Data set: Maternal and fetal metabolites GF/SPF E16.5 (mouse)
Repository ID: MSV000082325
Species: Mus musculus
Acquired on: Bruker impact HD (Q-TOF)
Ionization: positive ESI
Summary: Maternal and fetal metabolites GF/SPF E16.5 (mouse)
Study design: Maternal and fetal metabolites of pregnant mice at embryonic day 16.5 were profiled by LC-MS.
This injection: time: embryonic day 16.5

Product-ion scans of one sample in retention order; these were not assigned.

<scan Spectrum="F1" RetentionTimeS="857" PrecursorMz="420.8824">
<mz>80.9464 82.9440 90.9760 120.9813 158.9606 188.9038 216.9227 218.9305 226.9481 227.9529 228.9517 282.0836 284.9113 295.0974 308.9476 378.9945 419.0865 419.2832</mz>
<intensity>1515 1326 5532 909 3220 909 10000 909 4885 909 947 1061 1061 1136 1136 1099 1401 1136</intensity>
</scan>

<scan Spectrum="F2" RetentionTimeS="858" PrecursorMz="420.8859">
<mz>80.9471 82.9432 90.9781 158.9653 190.9035 216.9219 226.9512 228.9603 254.0594 339.8522 351.0180 352.8948 352.9536 353.9003 354.8986 373.2453 374.8201 419.2853</mz>
<intensity>2556 991 1438 1885 927 10000 6963 1182 1342 799 862 1693 831 895 991 1246 895 2236</intensity>
</scan>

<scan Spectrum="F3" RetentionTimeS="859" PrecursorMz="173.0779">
<mz>113.0635 130.0616 173.0762</mz>
<intensity>507 1256 10000</intensity>
</scan>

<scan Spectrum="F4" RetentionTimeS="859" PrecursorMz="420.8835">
<mz>80.9466 82.9443 111.0404 148.9355 168.0317 216.0235 216.9225 218.9154 226.0699 226.9489 227.9598 244.9749 251.1055 254.8179 284.9017 287.0468 352.8966 419.2745</mz>
<intensity>1901 2754 909 1130 826 1019 10000 2479 881 5566 909 1185 937 964 937 854 1185 1295</intensity>
</scan>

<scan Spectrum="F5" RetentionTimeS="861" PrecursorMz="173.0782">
<mz>87.9780 130.0608 147.0930 158.0848 173.0766</mz>
<intensity>561 1362 401 521 10000</intensity>
</scan>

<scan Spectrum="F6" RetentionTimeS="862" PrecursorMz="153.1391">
<mz>95.0583 133.9362 136.0857 153.1385</mz>
<intensity>182 134 255 10000</intensity>
</scan>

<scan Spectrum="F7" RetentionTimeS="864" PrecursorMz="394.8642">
<mz>90.9753 132.9843 158.9668 226.9526 248.9689 266.9751 267.0576 268.0699 275.1568 276.1083 284.9140 338.1267 343.1337 350.9134 352.9568 354.9859 377.2972 393.2161</mz>
<intensity>8979 2177 3796 10000 1065 1436 1157 1111 1157 1343 1436 1019 1528 972 1343 1111 1019 1436</intensity>
</scan>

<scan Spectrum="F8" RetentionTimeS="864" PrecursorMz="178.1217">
<mz>80.0792 80.9467 120.0552 122.0694 149.1011 178.1225</mz>
<intensity>545 1323 817 623 739 10000</intensity>
</scan>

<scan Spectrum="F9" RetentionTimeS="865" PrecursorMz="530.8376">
<mz>80.9474 90.9748 107.9664 132.9861 135.0032 136.0055 158.9628 216.9161 226.9503 242.8455 302.0339 326.9517 344.8710 362.9200 446.9273 476.2925 528.3960 529.2935</mz>
<intensity>1333 1542 1208 958 1958 1000 4666 1083 10000 1208 1000 1083 1208 2375 1000 1083 1125 1625</intensity>
</scan>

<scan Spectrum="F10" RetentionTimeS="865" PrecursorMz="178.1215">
<mz>98.1031 119.0489 123.0736 136.0804 161.1050 178.1241</mz>
<intensity>970 1530 1045 1008 746 10000</intensity>
</scan>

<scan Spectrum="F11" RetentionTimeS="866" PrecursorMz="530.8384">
<mz>82.9450 90.9753 158.9648 208.8956 216.9228 226.9514 226.9944 229.9274 238.9524 245.8199 270.9690 296.8656 316.7922 365.9893 395.1615 465.0657 471.8792 482.8262</mz>
<intensity>565 826 1693 645 706 10000 645 565 605 544 645 565 585 585 706 565 645 766</intensity>
</scan>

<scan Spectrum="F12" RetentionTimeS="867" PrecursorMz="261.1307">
<mz>90.9747 123.9399 133.0644 137.0553 144.9172 205.1244 215.9312 220.1106 221.2112 227.0541 246.1565 259.1095 261.1298</mz>
<intensity>247 561 628 516 403 516 336 359 493 471 359 471 10000</intensity>
</scan>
